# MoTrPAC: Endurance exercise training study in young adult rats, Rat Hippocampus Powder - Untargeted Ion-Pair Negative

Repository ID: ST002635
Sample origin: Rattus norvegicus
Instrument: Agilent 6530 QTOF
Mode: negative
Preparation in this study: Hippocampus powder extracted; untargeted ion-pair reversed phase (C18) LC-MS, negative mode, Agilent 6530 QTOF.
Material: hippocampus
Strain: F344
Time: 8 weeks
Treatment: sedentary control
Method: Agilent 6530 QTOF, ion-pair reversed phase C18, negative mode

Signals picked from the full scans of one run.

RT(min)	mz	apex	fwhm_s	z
13.77	542.334	3.9e5	6	1
13.77	539.359	3.2e5	6	1
13.77	61.989	1.5e5	11	-
13.77	1019.703	1.7e4	5	1
13.77	621.362	6.6e3	7	1
13.79	146.966	1.2e4	61	-
13.79	515.314	6.1e3	6	1
13.91	367.213	6.7e3	6	1
13.92	59.014	9.2e3	19	-
14.25	146.962	1.1e4	16	-
14.34	470.249	1.5e4	12	1
14.35	979.991	1.8e4	17	1
14.35	690.016	7.4e3	8	1
14.37	265.140	3.5e5	6	1
14.37	529.337	1.6e5	6	1
14.37	531.288	5.5e4	5	1
14.37	732.491	4.6e4	5	1
14.37	350.115	4.6e4	6	1
14.37	716.496	4.3e4	5	1
14.37	553.269	2.8e4	5	1
14.37	660.436	2.3e4	5	1
14.37	435.090	1.8e4	7	1
14.37	638.244	1.5e4	5	1
14.37	347.141	1.3e4	6	1
14.37	520.065	1.2e4	7	-
14.37	723.220	9.9e3	5	-
14.37	605.040	9.3e3	8	1
14.37	808.193	7.6e3	5	1
14.37	429.141	7.4e3	6	-
14.37	893.169	6.5e3	5	1
14.42	653.494	8.9e3	5	1
14.44	297.145	4.7e4	9	1
14.44	561.342	1.7e4	9	1
14.44	444.393	1.6e4	6	1
14.44	450.343	1.3e4	7	-
14.45	382.120	9.6e3	8	-
14.50	808.580	6.0e3	4	-
14.52	982.968	1.8e4	22	1
14.52	572.297	5.8e3	21	1
14.57	572.309	6.2e3	12	-
